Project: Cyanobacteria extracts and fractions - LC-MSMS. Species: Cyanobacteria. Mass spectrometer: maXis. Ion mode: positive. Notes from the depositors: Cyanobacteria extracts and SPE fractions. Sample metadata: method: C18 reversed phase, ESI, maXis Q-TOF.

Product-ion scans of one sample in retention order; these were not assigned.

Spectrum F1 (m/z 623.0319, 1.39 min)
623.032 100
540.004 87
477.985 34
558.015 26
393.963 20
475.990 19
455.982 15
415.965 13
413.971 11
331.943 9
541.005 9
351.951 7
457.979 6
289.930 6
353.947 4
333.938 4
329.948 4
291.925 4
478.981 4
290.914 4

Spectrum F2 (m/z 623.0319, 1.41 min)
623.032 100
540.004 82
477.985 34
558.015 29
475.989 18
393.962 18
455.982 18
413.968 13
415.966 13
541.006 9
331.943 9
351.949 8
289.930 5
269.921 4
353.945 4
395.958 4
457.977 4
373.956 4
478.980 4

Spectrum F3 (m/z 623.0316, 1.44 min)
623.032 100
540.003 84
477.985 30
558.015 29
475.989 21
393.963 20
455.981 17
413.971 12
415.965 11
331.943 10
541.005 9
351.951 7
289.930 6
457.976 5
269.923 4
478.981 4
290.915 4

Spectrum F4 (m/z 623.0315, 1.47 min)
623.032 100
540.004 90
477.985 35
558.015 26
393.962 20
475.990 18
455.983 15
413.970 11
415.966 11
541.005 10
331.942 9
351.950 8
289.930 6
457.979 5
269.921 4
290.914 4
559.017 4
353.947 4

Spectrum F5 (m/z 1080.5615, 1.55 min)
1080.557 100
1065.057 32
1065.559 30
1066.055 16
1066.558 10
1068.560 10
1068.062 9
1067.053 7
1069.057 7
644.012 3
1067.580 3
1069.558 2
271.140 2
1037.048 2
1071.060 2
986.995 2
1056.027 2
1062.037 2
1010.027 2
646.023 2
1048.532 2
987.478 2
1071.577 2
277.165 2
814.597 2

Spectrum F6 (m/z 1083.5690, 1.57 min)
1080.558 100
1081.063 71
1080.058 57
1083.569 38
1081.561 26
1065.561 25
1065.053 23
1066.052 17
1068.564 15
1068.056 14
1066.566 8
1082.050 8
1069.056 6
1067.053 6
1067.539 5
941.729 5
976.988 4
1065.444 4
1071.557 3
950.981 3
1080.416 3
1070.541 3
446.129 3
1079.535 3
978.503 3
1072.063 3
227.114 3
867.546 3
663.324 3

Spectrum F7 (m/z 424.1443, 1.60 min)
91.021 100
195.019 36
331.210 13
313.194 9
130.975 6
236.089 5
367.174 5

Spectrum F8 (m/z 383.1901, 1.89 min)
138.045 100
198.073 62
249.089 38
84.008 18
309.109 16
139.030 12
181.046 8
199.077 7
204.063 7
250.090 5
277.082 5
282.989 4
86.013 4
163.060 4
295.186 4
214.899 4

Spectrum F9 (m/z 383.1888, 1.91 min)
138.045 100
249.086 59
198.073 49
309.116 24
139.049 10
199.077 10
97.959 9
162.894 9
181.049 7
84.010 6
224.921 6
313.197 6
204.066 6
91.020 5
92.034 5
107.051 5

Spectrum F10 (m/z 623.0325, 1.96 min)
623.032 100
540.004 85
477.986 32
558.016 30
475.990 19
393.963 19
455.982 14
415.966 13
413.970 12
331.944 10
541.006 10
351.952 8
457.978 6
289.931 5
269.924 5
287.936 5
329.946 4
478.987 4
353.944 4

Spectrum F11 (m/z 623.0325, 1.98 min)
623.031 100
540.004 94
477.985 36
558.016 29
455.982 20
475.990 19
393.964 19
413.971 12
331.944 12
415.965 11
541.005 9
351.950 8
289.929 5
353.947 5
290.915 5
457.977 5
269.922 4

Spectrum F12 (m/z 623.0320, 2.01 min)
623.031 100
540.004 80
477.985 34
558.015 25
475.990 19
393.962 16
455.982 14
413.970 11
415.966 11
541.006 9
331.943 8
351.950 8
289.930 6
457.977 5
125.964 4
291.926 3

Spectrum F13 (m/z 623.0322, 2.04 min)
623.032 100
540.003 83
477.985 30
558.014 28
393.963 19
475.989 18
455.984 15
413.970 12
415.965 11
331.942 10
541.007 9
351.951 6
457.978 5
289.931 5

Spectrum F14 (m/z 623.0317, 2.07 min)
623.032 100
540.003 78
477.985 30
558.015 28
393.963 17
475.989 16
455.983 14
413.969 12
415.966 11
541.007 9
331.944 8
351.951 6
457.977 5
289.929 5
353.946 4
395.959 4
373.956 4

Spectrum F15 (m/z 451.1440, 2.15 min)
451.143 100
91.022 11
406.119 4
433.125 4
206.906 3
253.026 3

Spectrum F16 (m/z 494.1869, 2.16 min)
494.185 100
289.103 10
477.157 7
343.117 3
478.160 3
344.113 2
290.110 2
445.132 2
220.914 1
358.132 1
434.149 1
446.132 1
449.157 1
369.096 1
285.073 1
305.070 1
435.147 1
492.284 1
299.086 1
415.912 1

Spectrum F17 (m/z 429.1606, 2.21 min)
226.104 100
91.021 64
209.076 31
136.048 27
227.106 26
269.103 12
180.057 9
179.048 9
135.041 9
191.048 7
367.175 7
149.053 7
237.076 6
137.054 5
233.076 5
313.196 5
162.947 4

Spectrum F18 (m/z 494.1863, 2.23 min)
494.185 100
289.102 12
343.116 6
477.154 6
344.107 5
299.084 4
492.321 4
331.200 3
426.522 2

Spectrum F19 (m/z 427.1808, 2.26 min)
91.020 100
216.046 23
179.047 21
226.105 18
209.078 17
137.033 16
367.156 15
222.094 12
276.072 11
269.104 11
312.149 10
92.025 10
114.024 8
277.107 8
227.088 8
252.123 8
96.011 6
136.048 6
204.080 6
147.018 6
228.046 6
198.034 6
349.141 5
227.930 4
307.141 4
145.041 4
90.943 4
368.174 4
138.982 4
115.025 4
163.071 3
307.046 3
162.070 3
308.141 3
288.081 3
259.097 3

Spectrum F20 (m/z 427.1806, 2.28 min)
91.021 100
216.047 19
209.077 14
226.103 13
222.093 11
179.048 10
162.066 10
137.033 9
92.024 9
252.121 9
227.090 9
276.070 7
367.158 6
269.102 6
198.034 6
259.093 6
307.132 6
277.103 5
136.049 5
312.147 5
217.052 5
204.081 4
114.025 4
306.101 4
237.073 3
195.059 3
160.053 3
349.143 3
228.045 3
99.023 3
147.018 3
228.095 3
188.049 2
210.080 2
368.161 2
117.040 2

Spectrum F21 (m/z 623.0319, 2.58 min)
623.031 100
540.003 90
477.985 35
558.016 28
393.963 21
475.988 19
455.982 18
541.008 13
413.971 13
415.966 12
331.943 11
351.950 7
289.930 7
353.945 6
373.958 5
457.978 5
478.977 4
125.963 4
395.959 4
269.923 4

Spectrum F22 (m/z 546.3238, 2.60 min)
546.326 100
104.076 39
494.011 13
132.074 8
364.193 7
353.319 5
270.862 5
294.877 5
171.061 5

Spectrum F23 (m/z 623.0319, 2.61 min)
623.031 100
540.003 90
477.986 34
558.015 30
393.963 20
475.989 19
455.983 18
413.971 12
415.965 12
331.944 10
541.007 9
351.950 8
457.979 6
289.929 6
269.923 4
353.945 4
287.932 4
373.955 4
290.914 4

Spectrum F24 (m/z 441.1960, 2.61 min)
91.021 100
441.195 28
216.047 17
110.029 15
209.077 15
226.104 14
236.113 13
218.099 10
381.174 9
333.133 8
273.110 8
128.043 7
92.024 7
200.088 5
364.167 5
136.047 4
137.031 4
135.040 4
227.087 4
363.161 4
334.136 4
179.048 4
198.036 4
423.186 4
382.169 4
291.120 3
286.130 3
321.152 3
276.074 3
237.075 3
114.025 3
228.052 3
306.095 3
180.052 2
149.036 2
231.092 2

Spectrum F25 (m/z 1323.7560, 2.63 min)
343.176 100
327.180 88
252.110 12
328.179 11
344.187 9
92.038 9
234.096 7
1296.737 5
345.183 5
161.068 5
1296.229 5
1260.204 5
1287.217 4
1297.229 4
216.088 4
840.412 4
1269.226 3
1278.224 3
1201.709 3
325.169 3
1287.742 3
419.208 3
644.000 3
745.418 3

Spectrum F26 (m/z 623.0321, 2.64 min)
623.031 100
540.004 89
477.984 33
558.015 27
475.989 20
393.963 19
455.982 18
415.965 12
413.971 12
541.006 10
331.944 9
351.951 8
457.980 5
289.932 5
373.957 5
290.914 4
353.947 4
333.939 4

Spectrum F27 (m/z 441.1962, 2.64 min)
91.021 100
441.194 27
110.029 21
381.174 16
226.105 15
128.042 10
216.048 10
92.024 9
273.108 8
138.026 7
363.162 7
218.099 6
227.094 6
179.050 6
236.110 6
209.074 6
137.033 5
188.049 5
382.175 5
155.062 5
156.040 5
129.049 5
271.096 4
269.102 4
276.068 4
286.130 4
423.182 4
333.125 4
162.896 3
250.113 3
188.900 3
250.919 3

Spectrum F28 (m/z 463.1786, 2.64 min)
463.179 100
406.120 31
407.120 11
461.270 8
355.111 7
225.024 6
389.241 5
91.020 4
223.047 4
330.916 4
331.206 4
299.040 4

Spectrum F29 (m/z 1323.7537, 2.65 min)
327.181 100
343.176 32
328.185 27
371.213 12
329.193 11
344.178 8
372.215 6
419.212 5
252.105 5
211.084 5
216.090 5
911.122 5

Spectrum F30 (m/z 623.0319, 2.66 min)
623.031 100
540.004 81
477.985 34
558.014 25
475.989 19
393.963 19
455.983 17
415.967 11
413.971 10
331.942 9
541.006 9
351.951 7
289.930 6
457.977 4
395.958 4
373.955 4
353.945 4

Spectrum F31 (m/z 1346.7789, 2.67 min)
371.209 100
372.211 23
120.073 11
353.196 4
1310.757 3
1311.265 3
1310.250 3
373.213 2

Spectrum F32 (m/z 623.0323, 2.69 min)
623.032 100
540.004 96
477.984 36
558.016 30
393.963 22
475.989 20
455.981 19
413.971 14
415.967 13
331.942 10
541.006 9
351.952 8
457.979 6
289.931 5
287.933 5
478.981 5
353.946 4

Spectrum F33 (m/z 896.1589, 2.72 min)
896.162 100
890.154 32
327.181 29
890.493 24
889.822 20
588.318 18
890.823 17
737.878 12
884.155 11
588.825 9
727.400 9
252.108 8
883.825 7
728.866 7
891.156 7
328.185 6
719.853 6
738.873 6
625.334 6
729.361 5
866.151 5
884.814 5
891.497 5
885.157 5
878.161 5
507.297 5
718.836 5
884.487 5
625.848 4
877.804 4
641.353 4
738.362 4
878.475 4
521.300 4
589.314 4
579.310 4

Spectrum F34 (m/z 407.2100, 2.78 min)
184.112 100
137.034 33
152.081 32
216.045 31
278.161 18
333.170 14
179.047 13
217.049 12
218.135 11
110.066 9
347.181 9
198.032 9
185.116 8
407.212 8
124.084 6
288.973 5
147.020 5
167.093 5
203.049 5
315.162 4
114.026 4
119.020 4
155.092 4
80.912 4
188.048 4
136.946 4
373.962 4
269.921 4
286.916 4
358.041 4

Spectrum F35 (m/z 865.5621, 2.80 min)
865.563 100
464.262 1
465.267 1

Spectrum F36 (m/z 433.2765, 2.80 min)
219.119 100
420.231 84
163.052 50
236.148 34
421.234 22
244.153 21
123.015 18
220.122 18
402.292 18
177.068 17
207.119 16
218.136 11
216.155 10
191.086 10
348.206 10
151.050 8
137.033 8
360.209 8
403.295 7
424.270 7
390.217 7
302.197 7
237.149 7
167.120 7
304.178 6
149.034 6
259.163 5
109.070 5
164.054 5
184.148 5
149.108 5
245.157 4
397.252 4
160.088 4
344.212 4
424.770 4

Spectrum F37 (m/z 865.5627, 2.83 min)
865.562 100
464.259 2
465.263 1

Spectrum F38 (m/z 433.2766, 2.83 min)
219.119 100
420.232 82
163.051 53
236.147 28
421.236 25
244.153 22
177.069 18
123.016 18
220.123 15
216.156 14
402.293 14
207.118 13
191.085 12
160.088 11
218.136 8
302.199 8
304.178 8
360.205 8
348.208 8
167.120 8
151.049 7
424.272 7
109.072 7
149.033 7
245.156 6
149.107 5
137.033 5
258.170 5
403.295 5
95.053 5
390.218 5
164.056 5
344.210 5
135.088 4
422.238 4
397.253 4

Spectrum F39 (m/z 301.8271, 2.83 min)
244.152 100
216.157 42
245.157 29
184.988 16
219.119 15
160.092 12
230.116 11
150.980 11
148.965 10
149.034 9
163.051 8
207.118 7
258.122 7
177.069 7
298.165 7
236.145 6
166.979 6
147.086 5
151.053 5
178.983 5
276.138 5
284.186 5
196.991 5
272.152 5
110.940 5
273.147 5
285.186 5
201.040 4
95.055 4
198.970 4
217.155 4
239.084 4
149.110 4
146.077 4
174.114 4
191.085 4

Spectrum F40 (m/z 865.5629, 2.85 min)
865.561 100
464.262 3
